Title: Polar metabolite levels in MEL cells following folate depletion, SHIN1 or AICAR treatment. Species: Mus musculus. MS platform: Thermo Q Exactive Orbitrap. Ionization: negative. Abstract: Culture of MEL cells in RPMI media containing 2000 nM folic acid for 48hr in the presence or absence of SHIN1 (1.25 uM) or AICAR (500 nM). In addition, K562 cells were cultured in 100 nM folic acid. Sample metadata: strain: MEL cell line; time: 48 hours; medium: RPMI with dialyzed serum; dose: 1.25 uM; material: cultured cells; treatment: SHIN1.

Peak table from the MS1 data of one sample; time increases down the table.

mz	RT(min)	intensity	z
349.041	3.81	9.9e4	-
101.024	3.84	5.2e5	-
226.047	3.84	3.2e5	-
389.036	3.84	2.0e5	-
184.061	3.84	1.7e5	-
130.022	3.86	2.7e5	-
211.036	3.86	2.0e5	-
365.053	3.86	2.0e5	-
87.020	3.86	6.1e4	-
379.051	3.86	6.1e4	-
305.051	3.89	4.6e5	-
289.020	3.89	4.5e5	1
313.067	3.89	3.4e5	-
284.077	3.89	1.8e5	-
166.051	3.89	1.6e5	-
124.988	3.89	1.6e5	-
182.009	3.89	1.2e5	-
381.067	3.89	8.0e4	-
370.078	3.89	7.9e4	-
288.035	3.89	7.5e4	-
123.020	3.89	7.4e4	-
359.043	3.89	7.4e4	-
348.057	3.89	7.0e4	-
228.051	3.91	3.5e5	1
193.061	3.91	3.4e5	-
137.035	3.91	2.9e5	-
284.041	3.91	2.3e5	-
474.117	3.91	8.7e4	-
444.094	3.91	8.3e4	-
163.113	3.91	6.2e4	-
112.004	3.93	6.3e5	-
76.970	3.93	4.1e5	-
237.049	3.93	3.2e5	1
204.051	3.93	3.2e5	-
209.056	3.93	1.6e5	-
276.072	3.93	1.0e5	-
437.105	3.93	9.0e4	-
198.954	3.93	8.4e4	-
445.090	3.96	2.8e5	1
96.977	3.96	2.3e5	-
281.077	3.96	1.6e5	-
199.036	3.96	1.5e5	-
245.077	3.96	1.2e5	-
436.121	3.96	9.3e4	-
271.045	3.96	8.7e4	-
307.067	3.96	6.5e4	-
371.047	3.98	7.1e4	-
387.085	3.98	6.9e4	-
199.024	4.01	4.3e5	-
186.040	4.01	3.8e5	-
319.067	4.01	2.9e5	-
317.051	4.01	2.4e5	-
269.077	4.01	9.0e4	-
124.004	4.01	8.8e4	-
400.072	4.01	7.6e4	-
213.088	4.01	7.4e4	-
287.040	4.03	9.5e5	-
206.067	4.03	2.5e5	-
210.040	4.03	2.4e5	-
169.025	4.03	2.2e5	-
210.002	4.03	1.8e5	-
115.040	4.03	1.7e5	-
129.030	4.03	1.7e5	-
394.063	4.03	1.5e5	-
215.056	4.03	7.8e4	-
243.051	4.03	7.3e4	-
289.056	4.05	2.3e5	-
255.062	4.05	1.5e5	-
315.055	4.05	1.1e5	-
102.019	4.05	7.1e4	-
346.041	4.05	6.5e4	-
103.040	4.05	6.3e4	-
406.064	4.05	6.2e4	-
274.056	4.08	2.5e5	-
404.064	4.08	7.8e4	-
181.061	4.08	7.7e4	-
182.057	4.08	6.6e4	-
318.083	4.10	2.5e5	-
351.057	4.10	2.4e5	-
390.067	4.10	1.9e5	-
133.050	4.10	1.3e5	-
236.004	4.10	1.2e5	-
103.999	4.10	1.2e5	-
240.012	4.10	1.2e5	-
261.061	4.10	9.7e4	-
141.006	4.10	8.1e4	-
211.072	4.10	6.3e4	-
100.040	4.13	6.5e5	-
301.020	4.13	2.9e5	-
113.035	4.13	2.2e5	-
294.993	4.13	1.1e5	-
231.051	4.13	1.1e5	-
155.035	4.13	8.9e4	-
335.042	4.13	7.6e4	-
257.041	4.13	7.5e4	-
334.041	4.13	6.7e4	-
183.085	4.13	6.2e4	-
314.051	4.15	7.7e5	-
155.082	4.15	2.2e5	-
399.068	4.15	1.7e5	-
289.067	4.15	1.4e5	-
214.083	4.15	9.0e4	-
116.051	4.15	7.1e4	-
313.056	4.15	7.1e4	-
103.048	4.15	6.5e4	-
287.004	4.17	8.8e5	1
331.030	4.17	5.3e5	-
110.036	4.17	4.4e5	-
177.040	4.17	2.3e5	-
351.093	4.17	2.0e5	-
102.999	4.17	2.0e5	-
413.084	4.17	1.9e5	-
329.062	4.17	6.7e4	-
185.020	4.20	1.8e5	-
438.105	4.20	1.7e5	-
290.051	4.20	6.8e4	-
269.041	4.20	6.6e4	-
319.030	4.20	6.5e4	-
232.046	4.22	4.7e5	1
157.033	4.22	3.7e5	-
429.078	4.22	3.4e5	1
159.041	4.22	1.9e5	-
343.078	4.22	1.2e5	-
367.069	4.22	9.1e4	-
278.051	4.22	7.2e4	-
105.008	4.24	6.0e5	-
507.114	4.24	1.1e5	-
393.084	4.24	1.0e5	-
333.063	4.24	9.3e4	-
365.090	4.24	8.7e4	-
327.083	4.24	8.2e4	-
491.084	4.24	7.8e4	-
425.074	4.24	7.2e4	-
476.115	4.24	6.8e4	-
165.030	4.24	6.8e4	-
378.085	4.24	6.7e4	-
103.000	4.27	3.2e5	-
408.082	4.27	2.7e5	-
351.074	4.27	2.4e5	-
367.105	4.27	1.3e5	-
201.088	4.27	8.8e4	-
173.045	4.27	7.7e4	-
468.099	4.27	7.2e4	-
147.030	4.29	9.2e5	-
225.051	4.29	8.6e5	-
115.003	4.29	5.3e5	-
298.056	4.29	4.3e5	-
286.056	4.29	3.7e5	-
304.067	4.29	3.5e5	-
229.035	4.29	3.0e5	-
224.043	4.29	2.5e5	-
251.067	4.29	2.3e5	-
201.040	4.29	1.7e5	-
201.023	4.29	1.7e5	-
323.079	4.29	1.2e5	-
464.066	4.29	9.6e4	-
433.079	4.29	9.1e4	-
283.029	4.29	8.5e4	-
213.004	4.29	6.5e4	-
198.104	4.29	6.4e4	-
241.035	4.29	6.3e4	-
477.099	4.32	4.3e5	1
163.015	4.32	4.1e5	-
195.041	4.32	3.6e5	-
262.056	4.32	3.1e5	-
320.067	4.32	3.0e5	-
113.024	4.32	1.9e5	-
365.036	4.32	1.7e5	-
285.072	4.32	1.7e5	-
102.975	4.32	1.3e5	-
273.072	4.32	1.2e5	-
523.110	4.32	1.0e5	-
485.085	4.32	7.2e4	-
85.999	4.32	6.6e4	-
359.073	4.34	3.8e5	1
270.025	4.34	2.3e5	-
75.025	4.34	1.7e5	-
253.046	4.34	1.4e5	-
75.001	4.34	9.5e4	-
103.031	4.34	9.1e4	-
139.015	4.34	8.3e4	-
218.067	4.34	8.1e4	-
378.072	4.34	6.9e4	-
373.089	4.34	6.6e4	-
305.062	4.34	6.2e4	-
132.002	4.36	2.1e5	-
260.041	4.36	1.8e5	-
377.053	4.36	1.4e5	-
88.040	4.36	9.2e4	-
177.030	4.36	9.0e4	-
259.009	4.36	7.9e4	-
283.066	4.36	6.2e4	-
423.078	4.39	1.8e5	-
305.015	4.39	1.5e5	-
74.025	4.39	1.0e5	-
247.045	4.39	9.8e4	-
245.077	4.39	8.3e4	-
321.082	4.39	7.4e4	-
299.060	4.39	7.2e4	-
178.051	4.41	6.5e5	-
439.036	4.41	1.2e5	-
268.046	4.41	6.2e4	-
103.007	4.43	7.1e5	-
332.062	4.43	2.2e5	-
144.002	4.43	1.6e5	-
112.985	4.43	9.5e4	-
377.072	4.43	7.2e4	-
348.083	4.43	7.0e4	-
74.993	4.46	1.8e5	-
103.010	4.46	1.6e5	-
226.035	4.46	1.3e5	-
263.004	4.46	7.9e4	-
157.014	4.48	9.5e5	1
103.007	4.48	7.3e5	-
111.008	4.48	2.0e5	-
445.090	4.48	1.9e5	-
75.015	4.48	1.7e5	-
228.996	4.48	1.5e5	-
103.014	4.48	1.2e5	-
125.996	4.48	1.1e5	-
102.992	4.48	9.6e4	-
315.083	4.48	9.2e4	-
399.041	4.48	8.6e4	-
441.052	4.50	4.6e5	-
317.062	4.50	3.0e5	-
357.074	4.50	2.2e5	-
207.014	4.50	1.5e5	-
314.091	4.50	1.3e5	-
710.075	4.50	8.9e4	-
239.067	4.50	8.0e4	-
169.062	4.53	1.3e5	-
185.009	4.55	3.8e5	-
347.042	4.55	2.9e5	-
142.996	4.55	2.9e5	-
139.001	4.55	1.8e5	-
119.035	4.55	1.7e5	-
309.046	4.55	1.5e5	-
393.031	4.55	1.1e5	-
232.924	4.55	8.9e4	-
332.033	4.55	8.1e4	-
347.023	4.58	3.2e5	-
305.032	4.58	3.1e5	-
380.083	4.58	1.7e5	-
361.022	4.58	1.3e5	-
233.030	4.58	8.1e4	-
394.965	4.60	2.0e5	-
350.073	4.60	9.1e4	-
75.012	4.62	5.5e5	-
273.025	4.62	3.5e5	-
103.008	4.62	3.3e5	-
353.036	4.62	2.7e5	-
75.026	4.62	2.7e5	-
117.014	4.62	2.3e5	-
88.988	4.62	2.1e5	-
75.014	4.62	1.7e5	-
466.083	4.62	1.4e5	-
434.026	4.62	1.0e5	-
237.025	4.65	5.6e5	-
288.929	4.65	2.8e5	-
329.012	4.65	2.7e5	-
75.013	4.65	2.6e5	-
449.038	4.65	2.2e5	-
677.046	4.65	1.7e5	-
103.010	4.65	1.5e5	-
321.027	4.65	1.5e5	-
127.015	4.65	1.4e5	-
171.077	4.65	1.3e5	-
449.074	4.65	7.8e4	-
331.011	4.67	8.2e5	-
115.999	4.67	5.1e5	-
308.992	4.67	4.2e5	-
333.027	4.67	4.2e5	-
290.056	4.67	3.8e5	-
313.037	4.67	3.6e5	-
389.016	4.67	3.3e5	-
418.031	4.67	2.6e5	-
254.030	4.67	2.3e5	-
330.015	4.67	2.2e5	-
481.064	4.67	2.2e5	-
187.044	4.67	2.1e5	-
480.992	4.67	2.0e5	-
364.088	4.67	1.9e5	-
513.018	4.67	1.9e5	-
288.042	4.67	1.6e5	-
381.031	4.67	1.6e5	-
377.033	4.67	1.3e5	-
347.062	4.67	1.2e5	-
351.019	4.67	9.1e4	-
258.986	4.67	7.7e4	-
433.023	4.69	6.8e5	-
111.008	4.69	2.9e5	-
432.118	4.69	2.4e5	-
135.971	4.69	2.3e5	-
132.012	4.69	1.6e5	-
259.026	4.69	1.5e5	-
267.035	4.69	1.1e5	-
89.046	4.69	1.1e5	-
281.051	4.69	1.1e5	-
289.067	4.69	7.7e4	-
91.720	4.69	6.6e4	-
300.987	4.72	6.7e5	-
91.028	4.72	5.4e5	-
89.021	4.72	5.3e5	-
320.955	4.72	3.2e5	-
104.035	4.72	3.1e5	-
221.039	4.72	2.9e5	-
271.057	4.72	2.8e5	-
440.141	4.72	2.1e5	-
275.058	4.72	1.4e5	-
86.025	4.72	1.2e5	-
163.051	4.72	1.1e5	-
129.055	4.72	1.1e5	-
227.019	4.72	9.4e4	-
344.062	4.72	7.2e4	-
101.005	4.72	6.1e4	-
112.004	4.74	4.2e5	-
361.039	4.74	2.9e5	-
72.017	4.74	2.9e5	-
194.042	4.74	2.3e5	-
477.051	4.74	2.0e5	-
191.039	4.74	1.8e5	-
199.072	4.74	1.6e5	-
169.014	4.74	1.4e5	-
166.051	4.74	9.3e4	-
199.036	4.74	9.2e4	-
151.003	4.74	7.4e4	-
419.027	4.77	8.3e5	1
210.986	4.77	6.7e5	-
73.029	4.77	6.0e5	-
152.980	4.77	4.9e5	-
509.078	4.77	4.7e5	1
498.109	4.77	4.0e5	1
481.023	4.77	3.3e5	-
132.030	4.77	2.2e5	-
117.025	4.77	1.8e5	-
306.087	4.77	1.8e5	-
247.063	4.77	1.0e5	-
198.965	4.77	9.8e4	-
277.026	4.77	9.1e4	-
336.327	4.77	8.9e4	-
303.035	4.77	8.8e4	-
517.064	4.77	8.5e4	-
364.056	4.77	8.5e4	-
506.095	4.77	7.2e4	-
379.069	4.79	6.4e5	1
119.023	4.79	5.1e5	-
117.023	4.79	4.0e5	-
210.040	4.79	3.7e5	-
307.112	4.79	2.7e5	-
333.046	4.79	2.4e5	-
307.030	4.79	2.1e5	-
378.072	4.79	2.0e5	-
549.089	4.79	1.9e5	-
100.012	4.79	1.8e5	-
375.037	4.79	1.4e5	-
277.037	4.79	1.2e5	-
116.985	4.79	1.2e5	-
448.126	4.79	1.1e5	-
168.030	4.79	1.0e5	-
388.020	4.79	9.6e4	-
112.971	4.79	9.4e4	-
437.038	4.79	8.2e4	-
393.068	4.79	6.7e4	-
204.051	4.81	9.1e5	1
182.990	4.81	7.0e5	1
345.027	4.81	3.5e5	-
117.023	4.81	3.3e5	-
420.046	4.81	3.2e5	-
212.020	4.81	3.1e5	-
95.980	4.81	3.1e5	-
477.069	4.81	3.0e5	-
709.072	4.81	2.9e5	-
243.080	4.81	2.8e5	-
440.068	4.81	2.7e5	-
321.027	4.81	2.2e5	-
435.058	4.81	1.9e5	-
391.068	4.81	1.8e5	-
175.041	4.81	1.5e5	-
229.082	4.81	1.5e5	-
198.004	4.81	1.2e5	-
217.052	4.81	1.2e5	-
407.027	4.81	1.2e5	-
301.067	4.81	1.2e5	-
231.031	4.81	1.1e5	-
344.030	4.81	1.1e5	-
116.051	4.81	9.1e4	-
261.048	4.81	8.9e4	-
433.041	4.81	8.6e4	-
267.062	4.81	8.2e4	-
170.009	4.81	8.2e4	-
288.007	4.81	8.0e4	-
476.071	4.81	7.8e4	-
307.084	4.84	6.7e5	1
218.030	4.84	5.7e5	-
383.046	4.84	2.4e5	-
473.035	4.84	2.0e5	-
121.029	4.84	1.5e5	-
153.030	4.84	1.5e5	-
139.051	4.84	1.3e5	-
228.126	4.84	1.2e5	-
